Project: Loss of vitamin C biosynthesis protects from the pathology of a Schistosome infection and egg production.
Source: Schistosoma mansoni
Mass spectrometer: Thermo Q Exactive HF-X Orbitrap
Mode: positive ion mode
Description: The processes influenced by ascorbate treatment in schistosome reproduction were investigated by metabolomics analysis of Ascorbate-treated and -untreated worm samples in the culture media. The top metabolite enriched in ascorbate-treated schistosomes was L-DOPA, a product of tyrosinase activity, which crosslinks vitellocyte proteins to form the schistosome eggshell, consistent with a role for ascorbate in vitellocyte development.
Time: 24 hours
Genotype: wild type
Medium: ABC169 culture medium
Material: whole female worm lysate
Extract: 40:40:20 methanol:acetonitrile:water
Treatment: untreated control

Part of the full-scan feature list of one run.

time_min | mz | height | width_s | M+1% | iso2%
1.66 | 257.057 | 3.6e5 | 22 | - | -
1.66 | 555.443 | 1.5e5 | 13 | - | -
1.66 | 463.249 | 1.5e5 | 18 | - | -
1.66 | 262.180 | 1.2e5 | 8 | - | -
1.68 | 898.782 | 2.6e5 | 23 | - | -
1.68 | 74.060 | 2.2e5 | 10 | - | -
1.68 | 925.802 | 1.8e5 | 19 | - | -
1.68 | 541.427 | 1.3e5 | 7 | - | -
1.72 | 118.083 | 1.1e6 | 6 | 16 | -
1.72 | 217.133 | 4.2e5 | 18 | - | -
1.72 | 206.057 | 2.6e5 | 8 | - | -
1.72 | 546.398 | 1.5e5 | 10 | - | -
1.74 | 166.089 | 1.3e6 | 5 | - | -
1.74 | 176.139 | 8.8e5 | 10 | - | -
1.74 | 183.091 | 7.7e5 | 27 | - | -
1.74 | 166.093 | 2.7e5 | 10 | - | -
1.74 | 639.309 | 1.6e5 | 9 | - | -
1.74 | 794.568 | 1.5e5 | 15 | - | -
1.76 | 140.068 | 2.7e6 | 6 | - | -
1.76 | 371.100 | 5.1e5 | 36 | - | -
1.78 | 445.118 | 5.1e5 | 30 | - | -
1.78 | 313.142 | 2.7e5 | 25 | - | -
1.78 | 128.953 | 1.9e5 | 6 | - | -
1.78 | 187.126 | 1.6e5 | 15 | - | -
1.80 | 118.110 | 2.1e6 | 6 | - | -
1.80 | 215.102 | 3.5e5 | 27 | - | -
1.80 | 166.092 | 2.8e5 | 7 | - | -
1.82 | 171.149 | 1.3e6 | 41 | - | -
1.82 | 924.798 | 2.7e5 | 11 | - | -
1.83 | 952.828 | 2.3e5 | 23 | - | -
1.85 | 234.076 | 1.5e6 | 11 | - | -
1.85 | 104.992 | 4.5e5 | 7 | - | -
1.85 | 828.549 | 3.2e5 | 9 | - | -
1.85 | 94.929 | 2.6e5 | 8 | - | -
1.85 | 864.644 | 2.0e5 | 27 | - | -
1.87 | 239.105 | 1.6e6 | 27 | - | -
1.87 | 112.087 | 8.1e5 | 15 | - | -
1.87 | 804.550 | 6.0e5 | 20 | - | -
1.87 | 128.080 | 5.0e5 | 16 | - | -
1.87 | 222.052 | 5.0e5 | 37 | - | -
1.87 | 546.351 | 3.2e5 | 14 | - | -
1.87 | 401.158 | 2.8e5 | 19 | - | -
1.87 | 81.045 | 2.1e5 | 11 | - | -
1.87 | 217.104 | 1.7e5 | 20 | - | -
1.87 | 77.840 | 1.7e5 | 37 | - | -
1.89 | 118.122 | 1.5e6 | 11 | - | -
1.89 | 104.070 | 1.2e6 | 24 | - | -
1.89 | 198.052 | 1.1e6 | 47 | - | -
1.89 | 250.050 | 1.0e6 | 39 | - | -
1.89 | 118.081 | 1.0e6 | 9 | - | -
1.89 | 257.146 | 9.7e5 | 12 | - | -
1.89 | 219.133 | 8.8e5 | 20 | - | -
1.89 | 189.123 | 8.8e5 | 15 | - | -
1.89 | 236.168 | 8.4e5 | 7 | - | -
1.89 | 225.378 | 7.9e5 | 26 | - | -
1.89 | 702.562 | 7.3e5 | 7 | - | -
1.89 | 108.080 | 4.2e5 | 25 | - | -
1.89 | 175.107 | 3.3e5 | 27 | - | -
1.89 | 928.828 | 3.1e5 | 37 | - | -
1.89 | 380.330 | 2.8e5 | 26 | - | -
1.89 | 84.064 | 2.8e5 | 36 | - | -
1.89 | 544.338 | 2.7e5 | 20 | - | -
1.89 | 850.784 | 2.7e5 | 9 | - | -
1.89 | 432.279 | 2.7e5 | 9 | - | -
1.89 | 245.135 | 2.5e5 | 8 | - | -
1.89 | 124.039 | 2.4e5 | 14 | - | -
1.91 | 132.101 | 1.7e6 | 14 | - | -
1.91 | 122.081 | 1.4e6 | 9 | - | -
1.91 | 105.042 | 1.4e6 | 9 | - | -
1.91 | 95.060 | 1.1e6 | 42 | - | -
1.91 | 268.103 | 1.0e6 | 12 | - | -
1.91 | 127.123 | 8.7e5 | 10 | - | -
1.91 | 122.096 | 6.7e5 | 8 | - | -
1.91 | 329.173 | 6.6e5 | 14 | - | -
1.91 | 116.107 | 4.6e5 | 11 | - | -
1.91 | 256.175 | 3.9e5 | 7 | - | -
1.91 | 100.112 | 3.8e5 | 11 | - | -
1.91 | 156.138 | 3.5e5 | 24 | - | -
1.91 | 856.582 | 3.1e5 | 10 | - | -
1.91 | 904.830 | 2.8e5 | 23 | - | -
1.91 | 77.817 | 2.7e5 | 22 | - | -
1.91 | 117.034 | 2.7e5 | 43 | - | -
1.91 | 77.806 | 2.3e5 | 16 | - | -
1.91 | 300.200 | 2.1e5 | 20 | - | -
1.93 | 104.107 | 2.3e6 | 8 | - | -
1.93 | 785.585 | 6.2e5 | 10 | - | -
1.93 | 114.066 | 6.0e5 | 41 | - | -
1.93 | 119.049 | 5.3e5 | 24 | - | -
1.93 | 926.814 | 3.9e5 | 16 | - | -
1.93 | 150.054 | 2.9e5 | 10 | - | -
1.93 | 260.160 | 2.5e5 | 11 | - | -
1.93 | 173.078 | 2.5e5 | 29 | - | -
1.93 | 202.107 | 2.4e5 | 16 | - | -
1.93 | 578.415 | 2.0e5 | 12 | - | -
1.95 | 243.182 | 4.3e5 | 20 | - | -
1.95 | 902.812 | 2.4e5 | 18 | - | -
1.95 | 745.591 | 2.1e5 | 8 | - | -
1.97 | 130.159 | 1.2e6 | 31 | - | -
1.97 | 223.107 | 5.6e5 | 26 | - | -
1.97 | 123.052 | 5.3e5 | 10 | - | -
1.97 | 195.087 | 3.1e5 | 27 | - | -
1.97 | 77.874 | 2.1e5 | 8 | - | -
1.97 | 246.144 | 2.1e5 | 7 | - | -
1.97 | 167.082 | 1.9e5 | 8 | - | -
1.99 | 90.091 | 7.0e5 | 51 | - | -
1.99 | 74.060 | 5.8e5 | 16 | - | -
1.99 | 84.081 | 4.7e5 | 16 | - | -
1.99 | 203.138 | 4.7e5 | 12 | - | -
1.99 | 419.314 | 2.7e5 | 8 | - | -
1.99 | 724.525 | 2.6e5 | 22 | - | -
1.99 | 747.607 | 2.2e5 | 15 | - | -
2.00 | 205.118 | 4.9e5 | 15 | - | -
2.00 | 754.536 | 4.1e5 | 15 | - | -
2.00 | 813.616 | 3.6e5 | 12 | - | -
2.00 | 429.087 | 2.9e5 | 20 | - | -
2.00 | 77.817 | 2.2e5 | 25 | - | -
2.02 | 118.095 | 9.5e5 | 15 | - | -
2.02 | 123.081 | 5.1e5 | 8 | - | -
2.02 | 768.551 | 4.4e5 | 49 | - | -
2.02 | 313.142 | 2.7e5 | 16 | - | -
2.02 | 203.183 | 2.7e5 | 37 | - | -
2.04 | 233.914 | 3.7e5 | 24 | - | -
2.04 | 815.634 | 2.0e5 | 8 | - | -
2.04 | 223.032 | 1.9e5 | 14 | - | -
2.06 | 221.034 | 4.1e5 | 23 | - | -
2.06 | 84.044 | 2.2e5 | 7 | - | -
2.08 | 184.169 | 1.3e6 | 27 | - | -
2.08 | 300.471 | 2.8e5 | 22 | - | -
2.08 | 112.075 | 2.2e5 | 11 | - | -
2.10 | 124.039 | 3.1e5 | 16 | - | -
2.10 | 572.369 | 1.7e5 | 12 | - | -
2.12 | 136.061 | 4.2e5 | 20 | - | -
2.12 | 136.075 | 3.9e5 | 29 | - | -
2.12 | 772.619 | 3.7e5 | 31 | - | -
2.14 | 118.081 | 1.3e6 | 10 | - | -
2.14 | 160.133 | 3.3e5 | 26 | - | -
2.14 | 76.039 | 2.2e5 | 24 | - | -
2.16 | 118.078 | 1.2e6 | 14 | - | -
2.16 | 166.046 | 3.2e5 | 24 | - | -
2.16 | 119.152 | 2.8e5 | 48 | - | -
2.16 | 134.081 | 2.3e5 | 18 | - | -
2.16 | 97.065 | 2.2e5 | 30 | - | -
2.16 | 548.369 | 2.2e5 | 19 | - | -
2.16 | 85.065 | 1.7e5 | 12 | - | -
2.17 | 733.555 | 8.4e5 | 23 | - | -
2.17 | 432.278 | 2.3e5 | 7 | - | -
2.19 | 123.057 | 1.1e6 | 5 | - | -
2.19 | 762.589 | 6.9e5 | 15 | - | -
2.19 | 168.122 | 4.9e5 | 16 | - | -
2.19 | 145.985 | 3.4e5 | 19 | - | -
2.19 | 118.065 | 3.2e5 | 15 | - | -
2.19 | 523.357 | 2.5e5 | 18 | - | -
2.19 | 139.058 | 2.4e5 | 6 | - | -
2.19 | 341.148 | 2.0e5 | 15 | - | -
2.19 | 110.071 | 1.8e5 | 11 | - | -
2.19 | 77.874 | 1.7e5 | 9 | - | -
2.19 | 279.092 | 1.6e5 | 9 | - | -
2.19 | 81.070 | 1.3e5 | 9 | - | -
2.21 | 251.149 | 4.3e5 | 27 | - | -
2.21 | 150.054 | 3.3e5 | 16 | - | -
2.21 | 720.552 | 3.2e5 | 25 | - | -
2.21 | 424.319 | 3.2e5 | 24 | - | -
2.21 | 176.070 | 2.0e5 | 9 | - | -
2.23 | 171.149 | 1.6e6 | 45 | - | -
2.23 | 127.123 | 8.9e5 | 11 | - | -
2.23 | 192.159 | 8.8e5 | 22 | - | -
2.23 | 174.148 | 5.1e5 | 18 | - | -
2.23 | 274.273 | 4.1e5 | 9 | - | -
2.23 | 111.055 | 3.6e5 | 8 | - | -
2.23 | 774.597 | 3.3e5 | 11 | - | -
2.23 | 865.649 | 1.8e5 | 9 | - | -
2.25 | 253.117 | 1.3e6 | 17 | - | -
2.25 | 787.602 | 1.1e6 | 44 | - | -
2.25 | 837.617 | 7.8e5 | 44 | - | -
2.25 | 233.149 | 5.8e5 | 29 | - | -
2.25 | 546.399 | 3.1e5 | 14 | - | -
2.25 | 718.572 | 2.7e5 | 14 | - | -
2.25 | 117.102 | 2.4e5 | 14 | - | -
2.25 | 805.554 | 2.2e5 | 8 | - | -
2.25 | 861.618 | 2.1e5 | 10 | - | -
2.25 | 119.152 | 1.9e5 | 17 | - | -
2.25 | 792.554 | 1.8e5 | 17 | - | -
2.25 | 769.554 | 1.7e5 | 17 | - | -
2.27 | 90.055 | 2.7e6 | 19 | - | -
2.27 | 151.096 | 7.7e5 | 17 | - | -
2.27 | 118.425 | 5.3e5 | 20 | - | -
2.27 | 117.749 | 5.1e5 | 32 | - | -
2.27 | 166.090 | 3.5e5 | 17 | - | -
2.27 | 813.618 | 2.9e5 | 8 | - | -
2.27 | 128.070 | 2.0e5 | 15 | - | -
2.29 | 118.094 | 1.1e6 | 8 | - | -
2.29 | 100.075 | 2.8e5 | 10 | - | -
2.29 | 707.540 | 2.1e5 | 18 | - | -
2.29 | 288.252 | 1.7e5 | 20 | - | -
2.29 | 89.071 | 1.7e5 | 6 | - | -
2.31 | 158.153 | 4.0e5 | 26 | - | -
2.31 | 136.061 | 3.3e5 | 17 | - | -
2.31 | 756.551 | 2.5e5 | 23 | - | -
2.31 | 179.081 | 2.2e5 | 20 | - | -
2.31 | 146.117 | 1.9e5 | 23 | - | -
